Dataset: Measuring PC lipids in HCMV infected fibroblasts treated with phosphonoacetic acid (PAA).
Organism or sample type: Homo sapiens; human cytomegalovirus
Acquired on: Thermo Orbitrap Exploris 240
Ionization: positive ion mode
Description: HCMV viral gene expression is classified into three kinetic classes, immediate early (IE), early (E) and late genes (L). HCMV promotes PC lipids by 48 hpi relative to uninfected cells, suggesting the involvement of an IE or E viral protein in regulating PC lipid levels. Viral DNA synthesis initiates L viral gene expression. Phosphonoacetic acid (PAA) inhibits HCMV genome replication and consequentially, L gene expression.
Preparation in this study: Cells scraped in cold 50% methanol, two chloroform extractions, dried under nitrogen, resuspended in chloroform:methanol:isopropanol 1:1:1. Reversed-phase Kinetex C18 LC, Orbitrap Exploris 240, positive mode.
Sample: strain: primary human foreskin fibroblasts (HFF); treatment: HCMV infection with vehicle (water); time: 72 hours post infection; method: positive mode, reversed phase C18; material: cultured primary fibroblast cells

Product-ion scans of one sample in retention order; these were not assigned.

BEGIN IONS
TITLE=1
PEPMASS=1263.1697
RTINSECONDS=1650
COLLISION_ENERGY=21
207.0974 75
302.7386 75
454.1879 78
505.2085 90
547.0864 77
865.5724 94
983.8894 100
END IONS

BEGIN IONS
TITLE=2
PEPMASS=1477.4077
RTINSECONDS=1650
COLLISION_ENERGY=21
161.1225 20
174.0240 19
203.0850 100
264.9819 24
345.9569 20
571.7692 23
680.2249 24
718.6807 20
1097.2910 22
1423.6084 21
END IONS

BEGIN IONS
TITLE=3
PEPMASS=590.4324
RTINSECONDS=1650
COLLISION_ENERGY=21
65.0479 5
102.1276 100
235.0651 6
439.1553 5
440.8794 6
590.4325 23
END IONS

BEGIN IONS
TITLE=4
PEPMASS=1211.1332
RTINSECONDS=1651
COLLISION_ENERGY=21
203.0858 100
252.1381 14
289.2097 14
292.7913 14
311.6648 14
316.6805 14
367.6797 18
424.7462 16
432.2474 16
453.0092 15
462.7133 17
485.1191 20
616.6794 17
625.8365 16
872.4222 17
END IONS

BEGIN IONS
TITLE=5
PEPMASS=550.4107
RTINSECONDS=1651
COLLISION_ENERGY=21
59.0817 65
80.9479 84
105.8456 61
122.9056 60
158.9639 76
268.2210 59
329.2092 61
414.2692 100
486.0641 75
END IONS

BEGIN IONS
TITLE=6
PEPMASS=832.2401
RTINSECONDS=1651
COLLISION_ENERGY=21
149.0446 8
165.9008 5
203.0703 4
221.0845 14
225.0434 5
281.0513 9
299.0619 16
309.0089 6
319.7508 5
320.9824 6
355.0700 61
413.2653 18
415.0365 8
423.2298 5
429.0892 8
651.2588 6
832.2385 100
END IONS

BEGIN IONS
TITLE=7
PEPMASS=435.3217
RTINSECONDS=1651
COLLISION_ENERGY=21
60.0566 37
166.0585 37
179.0571 37
262.9753 33
416.1942 37
435.3237 100
END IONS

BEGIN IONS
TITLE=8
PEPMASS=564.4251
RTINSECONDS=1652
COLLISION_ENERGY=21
61.9304 55
91.9197 55
202.0899 100
259.8334 65
309.7242 78
329.7402 70
368.2484 68
368.2781 67
532.5881 75
END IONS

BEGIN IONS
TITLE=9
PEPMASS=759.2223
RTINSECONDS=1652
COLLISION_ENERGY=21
149.0447 6
167.0552 4
184.0732 13
204.0291 3
214.0901 3
221.0846 7
225.0428 3
239.0950 6
269.8798 3
281.0510 9
282.0508 6
299.0619 15
300.0625 9
355.0695 6
356.0720 4
359.0303 8
360.0281 7
394.3489 4
415.0362 8
416.0387 4
429.0886 5
430.0883 8
503.1090 5
504.1080 5
574.5616 3
706.7245 3
759.2222 100
END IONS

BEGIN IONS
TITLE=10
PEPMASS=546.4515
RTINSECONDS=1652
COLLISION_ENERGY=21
67.9683 17
95.1280 18
103.0986 19
115.1202 17
117.9671 15
125.1333 19
142.1816 19
156.1384 100
280.8921 21
344.3576 21
END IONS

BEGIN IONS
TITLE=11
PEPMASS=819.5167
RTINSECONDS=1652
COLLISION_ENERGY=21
108.8514 8
188.0316 10
263.2157 8
429.2399 100
507.1608 8
END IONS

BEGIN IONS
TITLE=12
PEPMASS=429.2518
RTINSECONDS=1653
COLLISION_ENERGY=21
57.9253 62
112.1345 57
115.9819 56
143.8825 61
150.0050 58
234.7397 64
359.0277 100
392.2367 59
END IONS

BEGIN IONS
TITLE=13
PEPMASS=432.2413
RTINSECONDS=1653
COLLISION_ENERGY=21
117.8913 16
156.9722 19
224.0173 16
234.8652 16
278.9412 16
415.2531 16
432.2443 100
END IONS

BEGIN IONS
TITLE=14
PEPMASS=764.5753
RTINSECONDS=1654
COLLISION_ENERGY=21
102.1276 100
118.9477 8
149.8500 8
158.9639 12
195.8037 8
392.8508 8
413.2664 15
533.8485 7
562.3018 8
764.5762 40
END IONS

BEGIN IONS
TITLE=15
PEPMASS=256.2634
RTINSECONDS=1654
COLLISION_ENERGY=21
194.0092 4
256.2632 100
END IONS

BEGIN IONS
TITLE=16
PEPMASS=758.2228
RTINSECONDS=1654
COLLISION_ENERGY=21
103.8593 2
131.0836 3
134.0116 2
134.0190 2
145.8142 3
149.0448 10
184.0736 11
221.0842 11
225.0427 4
239.0951 8
244.2326 3
263.7061 2
281.0514 22
281.1139 3
299.0617 30
303.7273 2
323.3291 2
341.0186 7
344.9779 5
355.0700 15
359.0283 11
372.0207 3
415.0364 14
429.0888 11
485.9931 3
503.1081 11
521.9249 3
758.2219 100
END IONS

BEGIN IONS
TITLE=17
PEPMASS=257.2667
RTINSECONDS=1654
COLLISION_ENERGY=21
53.9018 1
81.0653 1
125.1252 1
146.8756 1
195.0127 3
257.2670 100
END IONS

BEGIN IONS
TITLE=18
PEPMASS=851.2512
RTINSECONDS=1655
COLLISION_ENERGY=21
179.1708 22
355.0697 52
356.0706 43
464.8889 24
633.1118 25
851.2490 100
END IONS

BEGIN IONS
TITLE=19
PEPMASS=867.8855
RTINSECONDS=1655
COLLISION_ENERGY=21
111.9921 73
123.9598 80
178.1812 81
242.2659 78
242.8813 75
274.7274 80
427.7818 74
453.8367 78
489.6596 84
512.9854 70
648.7021 81
865.0761 100
END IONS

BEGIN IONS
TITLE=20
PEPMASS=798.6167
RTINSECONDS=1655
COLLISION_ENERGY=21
101.9317 85
264.0685 79
276.1183 88
418.3276 100
532.6814 90
586.9532 83
701.4501 99
732.8925 96
END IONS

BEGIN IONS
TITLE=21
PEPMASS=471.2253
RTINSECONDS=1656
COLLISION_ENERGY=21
80.9479 43
105.1236 29
184.9277 30
206.1297 28
229.0324 32
234.1599 28
235.2533 30
238.7638 27
315.9106 28
385.6873 30
413.2658 100
414.4914 30
END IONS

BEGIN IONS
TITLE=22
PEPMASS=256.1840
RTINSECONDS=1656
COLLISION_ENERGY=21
88.0756 1
194.0093 7
256.1841 100
END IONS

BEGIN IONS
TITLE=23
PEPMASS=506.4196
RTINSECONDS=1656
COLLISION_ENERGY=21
65.0209 32
102.1277 100
116.1069 69
156.0783 31
208.0397 29
235.8666 38
END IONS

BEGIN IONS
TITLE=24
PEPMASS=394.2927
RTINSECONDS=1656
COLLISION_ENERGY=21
149.0234 29
150.0270 22
151.0287 24
152.0307 21
168.0365 19
209.1174 19
240.9117 20
394.2979 100
END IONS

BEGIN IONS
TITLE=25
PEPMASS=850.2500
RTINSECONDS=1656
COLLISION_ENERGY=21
110.9484 36
117.1554 34
117.9908 39
118.0258 38
163.1488 38
208.2116 44
334.9828 33
343.6760 38
355.0712 100
737.8738 38
815.2213 41
850.2504 75
END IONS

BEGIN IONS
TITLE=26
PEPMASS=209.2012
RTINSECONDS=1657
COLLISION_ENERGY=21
149.0233 9
167.0338 2
209.2011 100
END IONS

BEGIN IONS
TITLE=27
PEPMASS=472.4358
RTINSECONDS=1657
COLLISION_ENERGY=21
102.1279 100
104.1279 43
125.0261 43
238.8703 45
275.2471 45
428.0598 44
END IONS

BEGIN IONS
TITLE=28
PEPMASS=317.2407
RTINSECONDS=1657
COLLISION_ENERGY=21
58.0721 22
65.8998 21
102.1277 100
110.9144 23
140.8208 21
176.9037 24
200.1415 19
215.7771 18
283.2565 18
305.3645 20
END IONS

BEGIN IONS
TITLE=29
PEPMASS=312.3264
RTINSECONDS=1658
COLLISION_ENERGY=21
63.9901 1
73.0138 1
107.9671 2
135.0276 1
176.0592 1
207.1855 2
231.2910 2
251.2298 1
262.2262 1
312.3260 100
END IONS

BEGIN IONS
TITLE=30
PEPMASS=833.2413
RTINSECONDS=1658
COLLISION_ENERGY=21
104.0419 6
122.1044 6
123.9840 6
221.0839 7
281.0518 8
299.0619 16
355.0697 28
356.0712 22
359.0283 9
563.9639 6
646.2426 7
679.3483 6
833.2413 100
END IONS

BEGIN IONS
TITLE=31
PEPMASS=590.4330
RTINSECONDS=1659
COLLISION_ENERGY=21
102.1277 100
590.4323 22
END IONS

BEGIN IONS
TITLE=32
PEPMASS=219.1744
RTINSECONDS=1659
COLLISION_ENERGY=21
63.9751 2
100.8831 2
146.8184 2
153.8111 2
158.8323 2
205.0844 2
219.1742 100
END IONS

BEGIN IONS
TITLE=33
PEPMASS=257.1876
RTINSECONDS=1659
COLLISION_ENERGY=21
54.0352 2
113.8557 2
125.8887 2
195.0125 4
245.1723 2
257.1876 100
END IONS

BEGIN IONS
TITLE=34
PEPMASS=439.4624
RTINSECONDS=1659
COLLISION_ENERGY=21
92.0345 88
119.1218 84
139.0975 100
150.1099 88
161.0097 93
182.2254 84
253.3124 98
312.0526 81
END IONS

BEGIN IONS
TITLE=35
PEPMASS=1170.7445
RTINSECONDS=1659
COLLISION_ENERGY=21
132.8772 6
184.9297 6
203.0854 32
237.1121 49
293.1750 50
403.4058 7
414.2732 6
819.4701 10
875.5303 13
877.9479 6
985.5320 6
1097.6539 7
1153.7141 19
1170.7413 100
END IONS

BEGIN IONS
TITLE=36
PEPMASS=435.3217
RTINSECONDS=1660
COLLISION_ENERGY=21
56.4647 17
73.5306 18
86.4083 17
103.7892 24
124.2725 18
137.6932 18
145.0151 18
160.2592 17
195.2721 19
203.0854 100
282.0402 18
336.5648 18
END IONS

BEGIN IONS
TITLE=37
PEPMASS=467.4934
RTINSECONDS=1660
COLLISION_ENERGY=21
55.0767 36
74.0966 91
102.1276 100
158.1703 43
226.0114 36
362.9112 43
END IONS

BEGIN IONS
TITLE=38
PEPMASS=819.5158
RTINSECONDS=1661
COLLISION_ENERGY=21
203.0851 100
285.2297 15
298.9360 16
319.7386 18
322.7599 19
429.2387 24
774.2237 16
END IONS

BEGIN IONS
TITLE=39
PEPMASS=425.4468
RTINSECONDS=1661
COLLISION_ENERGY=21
158.9642 100
313.2158 14
337.7048 10
366.3744 14
369.2785 24
END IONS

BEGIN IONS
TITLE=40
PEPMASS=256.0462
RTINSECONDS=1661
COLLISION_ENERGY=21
88.0756 12
194.0092 63
256.0461 100
END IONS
